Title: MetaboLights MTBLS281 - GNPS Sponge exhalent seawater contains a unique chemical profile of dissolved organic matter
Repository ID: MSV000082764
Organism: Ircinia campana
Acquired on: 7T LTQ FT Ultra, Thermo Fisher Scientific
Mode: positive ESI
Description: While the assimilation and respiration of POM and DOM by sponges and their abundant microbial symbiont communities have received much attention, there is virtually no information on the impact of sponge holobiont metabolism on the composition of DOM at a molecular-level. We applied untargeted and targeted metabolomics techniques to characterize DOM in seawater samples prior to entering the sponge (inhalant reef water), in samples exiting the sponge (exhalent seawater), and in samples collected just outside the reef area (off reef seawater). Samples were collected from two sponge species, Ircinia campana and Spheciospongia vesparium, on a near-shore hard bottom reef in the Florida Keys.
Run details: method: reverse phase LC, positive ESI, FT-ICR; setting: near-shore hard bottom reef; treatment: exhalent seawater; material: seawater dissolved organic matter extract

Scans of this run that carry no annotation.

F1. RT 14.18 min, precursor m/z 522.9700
159.0380 = 153 | 201.0788 = 229 | 203.0024 = 44 | 207.1295 = 57 | 209.0827 = 45 | 223.0512 = 52 | 249.0613 = 163 | 250.9425 = 94 | 376.9788 = 254 | 395.1592 = 497 | 441.2617 = 73 | 451.0931 = 59 | 458.2814 = 59 | 459.1096 = 81 | 460.0426 = 73 | 461.2366 = 53 | 469.1004 = 131 | 476.0707 = 46 | 477.2395 = 137 | 478.0696 = 54 | 479.0232 = 118 | 485.8226 = 119 | 486.5899 = 71 | 487.1816 = 217 | 491.2437 = 56 | 504.0546 = 854 | 505.0015 = 999 | 506.1726 = 98

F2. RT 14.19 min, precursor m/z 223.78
113.0216 = 43 | 120.9020 = 60 | 137.0030 = 104 | 139.1085 = 42 | 144.8885 = 37 | 148.0831 = 43 | 149.0016 = 45 | 150.0555 = 41 | 159.0964 = 48 | 161.0134 = 59 | 163.0319 = 177 | 163.9947 = 58 | 164.9408 = 155 | 166.1246 = 43 | 167.1327 = 50 | 177.0226 = 208 | 178.1132 = 35 | 179.1040 = 96 | 180.0864 = 52 | 181.0187 = 147 | 182.0374 = 55 | 182.9348 = 63 | 187.1130 = 77 | 195.1626 = 156 | 196.1181 = 72 | 205.0461 = 999 | 206.0125 = 532 | 206.9262 = 34

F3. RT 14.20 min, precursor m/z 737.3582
261.3033 = 133 | 318.2471 = 60 | 433.0606 = 142 | 434.1814 = 177 | 438.0605 = 59 | 504.3076 = 117 | 505.3065 = 130 | 509.2433 = 65 | 523.3337 = 92 | 562.3126 = 144 | 592.6332 = 103 | 609.4183 = 232 | 610.5081 = 320 | 650.3895 = 218 | 662.2941 = 130 | 676.4623 = 203 | 684.0777 = 240 | 694.7438 = 180 | 695.6484 = 88 | 697.5118 = 66 | 702.1752 = 283 | 702.8028 = 89 | 707.6050 = 78 | 712.5889 = 207 | 714.1292 = 117 | 720.2119 = 999 | 721.0329 = 245 | 721.5866 = 75

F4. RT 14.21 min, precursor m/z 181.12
95.0349 = 31 | 121.0206 = 73 | 122.9217 = 163 | 134.9624 = 53 | 135.9041 = 44 | 137.0654 = 65 | 139.1338 = 152 | 139.8507 = 31 | 144.9281 = 107 | 153.1289 = 100 | 163.0411 = 999 | 163.9851 = 103

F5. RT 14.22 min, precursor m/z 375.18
297.1267 = 70 | 311.1290 = 90 | 313.2530 = 81 | 315.1735 = 43 | 328.3974 = 62 | 329.1683 = 166 | 330.1906 = 41 | 331.2148 = 100 | 339.0902 = 197 | 347.1383 = 79 | 356.3099 = 158 | 357.1019 = 999 | 358.1139 = 68

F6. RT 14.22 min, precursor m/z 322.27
130.1524 = 411 | 136.8614 = 94 | 172.1643 = 30 | 175.1774 = 42 | 182.1655 = 31 | 193.1138 = 201 | 194.9681 = 32 | 206.1234 = 34 | 224.1768 = 37 | 245.2751 = 30 | 248.1997 = 75 | 254.0332 = 37 | 258.0471 = 59 | 262.2929 = 40 | 264.0124 = 132 | 266.0942 = 413 | 276.1541 = 153 | 277.1331 = 123 | 278.1743 = 82 | 279.2324 = 53 | 286.1413 = 148 | 290.0644 = 42 | 294.2861 = 106 | 304.1204 = 999 | 305.0542 = 456 | 307.1292 = 195 | 308.1343 = 55

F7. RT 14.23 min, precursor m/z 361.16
233.0660 = 44 | 245.1825 = 31 | 279.1503 = 39 | 283.0619 = 36 | 285.2821 = 36 | 287.0583 = 35 | 297.0317 = 43 | 299.0495 = 54 | 300.9840 = 74 | 315.0323 = 197 | 317.1158 = 71 | 318.2200 = 35 | 325.0660 = 166 | 329.0770 = 42 | 333.1467 = 70 | 342.1120 = 100 | 343.0619 = 999 | 344.0748 = 44

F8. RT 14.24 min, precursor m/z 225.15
104.9722 = 37 | 127.9558 = 31 | 139.0896 = 58 | 149.1345 = 51 | 151.1956 = 54 | 161.0927 = 48 | 164.9711 = 116 | 167.0941 = 55 | 178.9388 = 137 | 181.0039 = 52 | 182.1269 = 36 | 183.1764 = 47 | 183.9372 = 40 | 189.1785 = 106 | 193.0649 = 41 | 197.0514 = 86 | 207.0796 = 999 | 208.1250 = 55 | 210.0684 = 53

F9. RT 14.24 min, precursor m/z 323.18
239.2032 = 30 | 248.2000 = 37 | 258.8871 = 46 | 263.0878 = 46 | 265.1129 = 46 | 277.1287 = 150 | 278.2030 = 53 | 279.1591 = 32 | 287.1690 = 184 | 291.1104 = 38 | 295.1156 = 49 | 305.0839 = 999 | 306.0015 = 31

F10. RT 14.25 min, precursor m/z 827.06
265.1179 = 50 | 323.2848 = 62 | 381.0555 = 61 | 466.8109 = 66 | 507.2274 = 53 | 607.4204 = 134 | 644.2306 = 73 | 653.1849 = 58 | 664.1458 = 53 | 680.1783 = 112 | 687.3202 = 61 | 695.3221 = 68 | 698.3717 = 52 | 709.5377 = 110 | 711.7450 = 146 | 717.6135 = 50 | 725.4673 = 86 | 738.7612 = 71 | 759.3324 = 64 | 764.9214 = 132 | 779.3553 = 74 | 782.8843 = 66 | 789.8240 = 213 | 791.5648 = 79 | 808.0996 = 973 | 809.0446 = 999 | 809.8153 = 77 | 815.0723 = 124

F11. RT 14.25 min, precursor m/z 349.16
275.0956 = 33 | 285.2635 = 81 | 287.1377 = 57 | 289.2130 = 54 | 295.2125 = 33 | 303.1318 = 182 | 304.2773 = 49 | 305.1048 = 55 | 313.0311 = 166 | 321.1406 = 41 | 330.1588 = 68 | 331.0737 = 999 | 331.9825 = 102

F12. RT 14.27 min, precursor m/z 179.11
94.9447 = 35 | 118.9755 = 627 | 121.1135 = 35 | 133.1500 = 76 | 136.9571 = 999 | 161.0077 = 834

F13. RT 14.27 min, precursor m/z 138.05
82.1029 = 64 | 95.9236 = 999 | 96.9477 = 280 | 110.0312 = 220 | 114.8890 = 71 | 119.9860 = 282 | 121.0659 = 138

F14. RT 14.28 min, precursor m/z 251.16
123.0881 = 39 | 163.1838 = 33 | 177.0463 = 70 | 179.2300 = 33 | 187.0659 = 59 | 189.2287 = 65 | 191.1086 = 96 | 193.0525 = 50 | 194.9969 = 53 | 205.0030 = 138 | 207.2283 = 45 | 209.0745 = 81 | 215.0630 = 85 | 223.0293 = 69 | 233.0283 = 999 | 234.0482 = 41

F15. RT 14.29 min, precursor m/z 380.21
116.0323 = 105 | 117.0456 = 38 | 118.9716 = 49 | 172.1196 = 45 | 190.0655 = 288 | 220.1321 = 46 | 234.0820 = 294 | 276.1451 = 999 | 294.0416 = 90 | 296.3331 = 49 | 298.9107 = 34 | 316.6945 = 38 | 317.2540 = 57 | 320.2018 = 55 | 334.2091 = 33 | 335.1470 = 156 | 336.2502 = 45 | 338.0719 = 703 | 344.1814 = 38 | 345.1659 = 83 | 352.1733 = 34 | 362.1301 = 512 | 363.1270 = 216

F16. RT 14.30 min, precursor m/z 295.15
133.0137 = 30 | 149.0442 = 34 | 166.9898 = 36 | 231.0703 = 69 | 235.1602 = 81 | 236.8891 = 42 | 239.0101 = 36 | 249.0630 = 140 | 250.1113 = 39 | 252.9858 = 31 | 259.1112 = 143 | 263.0009 = 39 | 267.1260 = 70 | 276.1486 = 74 | 276.9952 = 999

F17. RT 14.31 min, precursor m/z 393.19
229.1811 = 36 | 295.2518 = 35 | 301.0710 = 31 | 314.8285 = 31 | 329.2237 = 57 | 329.9732 = 31 | 331.2509 = 41 | 333.0280 = 36 | 339.1735 = 48 | 347.1234 = 124 | 348.2221 = 100 | 349.0851 = 66 | 357.0282 = 216 | 358.0241 = 40 | 375.1713 = 999 | 376.0781 = 91

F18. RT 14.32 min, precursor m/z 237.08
135.1276 = 30 | 149.0080 = 226 | 158.9968 = 45 | 162.9215 = 104 | 164.9195 = 36 | 166.9328 = 38 | 173.1463 = 72 | 177.1083 = 167 | 179.0022 = 53 | 179.9751 = 32 | 181.0654 = 64 | 191.0308 = 212 | 193.1659 = 61 | 195.0337 = 100 | 200.9867 = 59 | 204.9085 = 34 | 209.1342 = 120 | 219.1025 = 999

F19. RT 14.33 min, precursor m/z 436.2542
245.1025 = 61 | 274.2188 = 55 | 308.0494 = 33 | 309.1555 = 45 | 373.1385 = 999 | 375.1927 = 54 | 376.1742 = 42 | 390.2073 = 103 | 391.2085 = 152 | 400.0828 = 83 | 401.0783 = 100 | 417.1623 = 50 | 418.1665 = 697 | 419.0703 = 278

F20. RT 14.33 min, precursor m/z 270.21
105.0641 = 40 | 160.0413 = 35 | 162.0521 = 33 | 164.0962 = 60 | 166.2073 = 34 | 166.9525 = 131 | 191.0755 = 30 | 198.0953 = 35 | 202.1781 = 110 | 207.2339 = 177 | 208.0060 = 86 | 210.1541 = 108 | 224.1093 = 91 | 225.0617 = 831 | 226.1049 = 109 | 227.0236 = 58 | 228.0652 = 75 | 234.2635 = 136 | 235.0866 = 113 | 238.1971 = 42 | 242.1290 = 120 | 243.1578 = 49 | 252.1585 = 999 | 253.0805 = 460

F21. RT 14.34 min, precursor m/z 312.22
161.8221 = 35 | 183.0992 = 66 | 189.2289 = 39 | 206.1435 = 33 | 211.2255 = 31 | 229.0389 = 34 | 232.2700 = 35 | 238.1048 = 32 | 240.0562 = 42 | 242.1052 = 42 | 249.0926 = 184 | 250.0887 = 36 | 252.1501 = 141 | 253.0464 = 41 | 258.0882 = 34 | 266.0172 = 100 | 266.9688 = 517 | 267.7071 = 45 | 268.3367 = 195 | 269.0240 = 62 | 270.2004 = 87 | 276.1216 = 107 | 277.0880 = 115 | 280.2381 = 36 | 283.9594 = 137 | 294.0853 = 999 | 295.0517 = 531 | 303.8099 = 62

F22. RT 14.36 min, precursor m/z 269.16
133.0021 = 43 | 135.0559 = 44 | 147.1312 = 113 | 163.0762 = 73 | 175.1891 = 31 | 178.9901 = 105 | 189.1302 = 143 | 191.1974 = 64 | 193.0947 = 36 | 199.1873 = 32 | 201.1226 = 143 | 205.1970 = 33 | 207.0112 = 44 | 209.1828 = 56 | 215.1865 = 52 | 219.1995 = 73 | 223.0766 = 119 | 225.0997 = 60 | 227.2673 = 50 | 233.0920 = 165 | 241.0972 = 110 | 251.1256 = 999 | 252.1390 = 41

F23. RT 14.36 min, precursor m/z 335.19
207.0491 = 42 | 271.0720 = 84 | 273.2166 = 33 | 275.0678 = 68 | 276.9838 = 41 | 289.0700 = 145 | 291.0362 = 38 | 299.0175 = 210 | 307.1733 = 36 | 317.0793 = 999

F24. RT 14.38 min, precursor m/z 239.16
113.0848 = 32 | 161.0412 = 52 | 163.0705 = 45 | 177.1013 = 32 | 179.0034 = 131 | 181.1391 = 50 | 193.1454 = 117 | 195.0560 = 50 | 197.0481 = 56 | 203.1530 = 88 | 207.0609 = 34 | 210.9717 = 67 | 221.0399 = 999 | 222.0652 = 64

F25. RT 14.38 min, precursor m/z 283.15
219.1806 = 43 | 223.1026 = 137 | 225.0445 = 195 | 237.1372 = 70 | 239.1687 = 50 | 241.0971 = 34 | 247.1205 = 51 | 255.0686 = 72 | 264.1964 = 45 | 265.1141 = 999 | 266.1874 = 37

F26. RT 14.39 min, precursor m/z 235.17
109.0217 = 94 | 123.1343 = 38 | 133.1388 = 31 | 147.0263 = 38 | 159.0620 = 36 | 161.0009 = 58 | 162.9865 = 50 | 171.0202 = 39 | 173.1420 = 32 | 175.0379 = 152 | 177.0695 = 74 | 179.1543 = 160 | 189.1787 = 202 | 191.0576 = 49 | 192.1661 = 55 | 193.1367 = 80 | 198.9875 = 44 | 207.1869 = 121 | 217.0437 = 999

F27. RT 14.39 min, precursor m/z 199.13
68.9920 = 40 | 80.9053 = 31 | 83.0154 = 37 | 95.0694 = 30 | 96.9744 = 59 | 121.1625 = 32 | 123.0700 = 31 | 125.0142 = 33 | 135.0441 = 45 | 139.0763 = 45 | 143.0926 = 37 | 147.1592 = 50 | 149.0292 = 206 | 153.0156 = 135 | 156.9567 = 63 | 158.0330 = 52 | 163.0618 = 107 | 171.0449 = 108 | 181.0183 = 999 | 182.0394 = 35

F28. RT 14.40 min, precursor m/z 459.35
365.3424 = 39 | 371.0505 = 36 | 377.1275 = 62 | 381.1239 = 48 | 387.3796 = 45 | 395.1692 = 68 | 397.2692 = 49 | 399.1332 = 59 | 405.2097 = 40 | 413.1648 = 132 | 414.1552 = 37 | 423.2821 = 180 | 431.2788 = 31 | 441.1618 = 999 | 442.1332 = 201

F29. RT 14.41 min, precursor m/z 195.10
89.0796 = 39 | 98.9375 = 75 | 107.1250 = 32 | 111.0870 = 45 | 123.1350 = 33 | 132.9810 = 50 | 135.0127 = 140 | 135.9419 = 37 | 137.0627 = 71 | 137.9596 = 70 | 138.9158 = 242 | 149.0283 = 171 | 150.9635 = 34 | 153.0447 = 104 | 159.0479 = 87 | 166.9487 = 91 | 176.9319 = 999 | 179.9966 = 32 | 195.1030 = 151

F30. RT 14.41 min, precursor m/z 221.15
99.0703 = 62 | 121.0683 = 59 | 127.0344 = 148 | 133.0793 = 81 | 134.9288 = 99 | 151.0627 = 35 | 161.1031 = 263 | 163.0908 = 70 | 175.0541 = 303 | 177.0102 = 68 | 179.0055 = 91 | 193.0434 = 120 | 203.0531 = 999

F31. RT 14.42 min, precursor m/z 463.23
315.1646 = 30 | 329.3668 = 33 | 381.1682 = 63 | 389.2245 = 51 | 391.2151 = 51 | 399.0501 = 72 | 401.3334 = 34 | 402.2287 = 41 | 403.1924 = 61 | 409.3753 = 46 | 416.3496 = 72 | 417.2465 = 129 | 418.2601 = 73 | 419.2405 = 75 | 427.1133 = 363 | 428.0512 = 44 | 431.1036 = 33 | 435.1056 = 35 | 444.2864 = 135 | 445.1200 = 999 | 446.1562 = 126

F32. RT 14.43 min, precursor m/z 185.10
86.8912 = 182 | 90.8959 = 36 | 92.9502 = 63 | 94.9731 = 85 | 98.9997 = 40 | 104.9567 = 66 | 106.9808 = 117 | 109.0031 = 43 | 112.9338 = 38 | 122.9890 = 270 | 124.9665 = 33 | 128.9436 = 37 | 135.0200 = 999 | 136.0697 = 66 | 139.0306 = 33 | 143.0441 = 35 | 157.0265 = 64 | 167.0956 = 225 | 170.1008 = 34

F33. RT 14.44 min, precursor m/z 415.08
268.9758 = 31 | 351.1820 = 75 | 352.1612 = 44 | 355.1747 = 32 | 361.1826 = 32 | 369.1125 = 134 | 371.2004 = 45 | 378.1413 = 61 | 379.1588 = 113 | 396.2573 = 187 | 397.0650 = 999

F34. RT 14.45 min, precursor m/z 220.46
98.9690 = 35 | 121.1122 = 38 | 127.0576 = 78 | 138.1571 = 31 | 147.1258 = 36 | 148.0746 = 33 | 149.0992 = 45 | 150.1204 = 39 | 151.0381 = 75 | 160.0591 = 107 | 161.0805 = 87 | 162.0440 = 50 | 162.8514 = 30 | 164.0567 = 42 | 165.1187 = 81 | 174.0508 = 157 | 175.0135 = 195 | 175.9029 = 70 | 178.1877 = 213 | 179.0967 = 118 | 184.0090 = 40 | 192.0865 = 198 | 193.0852 = 292 | 202.1089 = 999 | 203.0403 = 843 | 204.1762 = 94 | 205.1821 = 72

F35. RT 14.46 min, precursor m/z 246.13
137.0817 = 31 | 142.0026 = 999 | 172.1741 = 30 | 175.1886 = 44 | 184.1650 = 55 | 186.0887 = 45 | 202.2216 = 60 | 204.0427 = 739 | 205.2265 = 39 | 214.2567 = 92 | 215.0677 = 37 | 218.1401 = 50 | 227.0753 = 45 | 228.1149 = 384 | 229.1786 = 103

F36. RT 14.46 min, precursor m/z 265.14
136.9587 = 137 | 162.9273 = 36 | 181.1863 = 46 | 187.0030 = 64 | 191.2358 = 37 | 201.0795 = 35 | 205.0359 = 77 | 207.0512 = 37 | 219.0581 = 228 | 220.1203 = 53 | 221.1513 = 57 | 223.1998 = 51 | 229.0657 = 60 | 233.1196 = 35 | 237.0842 = 87 | 247.0520 = 999 | 248.1501 = 46

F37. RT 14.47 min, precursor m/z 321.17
257.0421 = 49 | 259.1033 = 53 | 261.1139 = 86 | 275.1559 = 228 | 277.2590 = 64 | 285.0963 = 155 | 289.0931 = 45 | 293.1761 = 53 | 303.0687 = 999 | 304.0474 = 56

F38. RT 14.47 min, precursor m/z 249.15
118.9950 = 47 | 144.9756 = 45 | 163.0635 = 33 | 173.2205 = 39 | 175.0816 = 52 | 177.0785 = 33 | 185.1752 = 32 | 189.0309 = 109 | 191.0415 = 56 | 193.2082 = 46 | 199.1366 = 33 | 203.0421 = 274 | 205.1004 = 52 | 207.1860 = 97 | 213.1174 = 43 | 221.0483 = 77 | 231.0757 = 999 | 232.0795 = 55

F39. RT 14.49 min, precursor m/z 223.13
120.9837 = 35 | 122.9742 = 42 | 135.0678 = 72 | 139.0572 = 83 | 144.9655 = 34 | 147.0649 = 72 | 149.0452 = 43 | 163.0695 = 200 | 164.9708 = 537 | 177.0907 = 174 | 179.0528 = 79 | 181.0316 = 168 | 187.0290 = 76 | 195.0593 = 72 | 204.0394 = 37 | 205.0508 = 999 | 206.0014 = 34

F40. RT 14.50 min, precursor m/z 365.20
230.2713 = 31 | 231.2139 = 79 | 283.0503 = 37 | 301.2162 = 75 | 305.2247 = 78 | 318.2713 = 35 | 319.0344 = 127 | 320.2328 = 65 | 321.1755 = 66 | 322.1986 = 32 | 323.2321 = 33 | 329.0825 = 258 | 337.1888 = 51 | 346.2636 = 215 | 347.1118 = 999 | 348.0575 = 125

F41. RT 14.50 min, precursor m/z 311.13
247.2334 = 32 | 249.0650 = 65 | 251.0355 = 141 | 265.1602 = 120 | 266.1770 = 57 | 267.1005 = 53 | 269.0043 = 50 | 275.0816 = 162 | 279.1590 = 32 | 283.1013 = 100 | 293.0407 = 999 | 294.1158 = 54

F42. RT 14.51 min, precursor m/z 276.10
125.9825 = 39 | 138.1446 = 44 | 143.1405 = 35 | 176.2192 = 40 | 189.0368 = 41 | 191.9814 = 41 | 193.2220 = 33 | 199.0271 = 77 | 215.1276 = 42 | 216.0359 = 91 | 217.1255 = 71 | 219.9804 = 35 | 230.0609 = 232 | 231.1337 = 190 | 232.1245 = 108 | 233.1772 = 58 | 234.1186 = 123 | 240.2991 = 82 | 244.1797 = 85 | 247.2004 = 95 | 248.2821 = 169 | 249.0917 = 51 | 255.2184 = 60 | 257.1283 = 101 | 258.1320 = 999 | 259.0462 = 198 | 260.1915 = 34

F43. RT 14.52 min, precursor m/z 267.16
139.0934 = 33 | 171.1758 = 31 | 179.1327 = 35 | 188.9621 = 31 | 207.0065 = 32 | 208.9743 = 42 | 217.1206 = 31 | 220.9925 = 128 | 225.1210 = 59 | 231.1243 = 141 | 235.0295 = 34 | 239.0998 = 72 | 249.0825 = 999 | 250.0016 = 39

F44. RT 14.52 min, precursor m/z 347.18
214.2539 = 74 | 247.1206 = 37 | 265.1941 = 36 | 283.1765 = 68 | 285.2780 = 53 | 287.0284 = 75 | 301.0979 = 176 | 302.0297 = 40 | 303.0587 = 62 | 311.0193 = 156 | 319.1644 = 50 | 328.2645 = 31 | 329.1169 = 999 | 330.0947 = 44

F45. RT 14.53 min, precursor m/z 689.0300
473.2657 = 60 | 507.2925 = 34 | 519.1107 = 45 | 536.2422 = 39 | 542.2153 = 114 | 560.3526 = 31 | 561.3184 = 36 | 608.1930 = 39 | 610.4250 = 32 | 624.2261 = 48 | 624.9899 = 46 | 626.3511 = 43 | 627.3361 = 95 | 635.0960 = 68 | 642.9344 = 50 | 644.2539 = 152 | 645.2067 = 81 | 652.0261 = 80 | 652.6457 = 72 | 653.2554 = 343 | 657.3108 = 40 | 657.8646 = 45 | 661.1995 = 57 | 670.2552 = 678 | 671.2618 = 999

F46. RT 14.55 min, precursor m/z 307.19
108.9519 = 70 | 161.0882 = 48 | 179.0061 = 170 | 189.1384 = 30 | 201.2122 = 31 | 207.0680 = 40 | 229.0805 = 34 | 233.0420 = 34 | 243.0992 = 67 | 247.1270 = 76 | 249.1248 = 89 | 261.1898 = 155 | 262.1507 = 42 | 262.9448 = 35 | 266.0126 = 58 | 271.0916 = 115 | 275.0999 = 36 | 278.9582 = 44 | 288.2268 = 67 | 289.0565 = 999 | 290.0621 = 65

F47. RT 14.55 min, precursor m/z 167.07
94.9417 = 999 | 107.1163 = 104 | 108.9907 = 51 | 123.1144 = 367 | 125.0445 = 399 | 125.8667 = 203 | 131.1331 = 34 | 139.1419 = 247 | 149.0420 = 673 | 149.9072 = 31

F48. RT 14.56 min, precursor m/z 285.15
175.1428 = 42 | 197.0079 = 30 | 211.1381 = 33 | 213.0306 = 32 | 217.1255 = 39 | 225.1050 = 83 | 231.0815 = 35 | 239.0617 = 123 | 241.2040 = 61 | 243.1067 = 69 | 249.1290 = 104 | 253.0733 = 34 | 257.0661 = 107 | 267.0881 = 999 | 267.9970 = 83

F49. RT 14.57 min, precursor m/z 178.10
80.9574 = 44 | 82.9340 = 184 | 96.9705 = 719 | 100.0141 = 93 | 107.0047 = 119 | 124.9985 = 999 | 141.9945 = 316 | 160.0816 = 41

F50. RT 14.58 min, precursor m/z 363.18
230.1915 = 138 | 235.2729 = 36 | 271.1007 = 37 | 275.1494 = 38 | 289.1300 = 38 | 299.0431 = 60 | 301.0674 = 31 | 303.1627 = 78 | 309.2889 = 50 | 317.0670 = 175 | 318.0874 = 38 | 318.9637 = 65 | 327.0729 = 153 | 331.0150 = 41 | 335.0200 = 49 | 344.2131 = 68 | 345.0108 = 999 | 346.1304 = 62

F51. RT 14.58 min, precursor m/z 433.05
145.0170 = 60 | 171.1900 = 38 | 225.0952 = 32 | 243.1873 = 242 | 244.1001 = 320 | 251.1450 = 30 | 269.1261 = 59 | 270.0308 = 61 | 286.9989 = 139 | 288.0760 = 41 | 331.0680 = 32 | 340.9812 = 31 | 355.2742 = 30 | 369.1412 = 119 | 370.1572 = 40 | 371.1470 = 152 | 373.0927 = 45 | 386.1562 = 56 | 387.1576 = 126 | 388.2069 = 104 | 389.2199 = 61 | 396.2209 = 44 | 397.0726 = 295 | 405.2688 = 45 | 414.2150 = 484 | 415.0509 = 999 | 416.0208 = 40
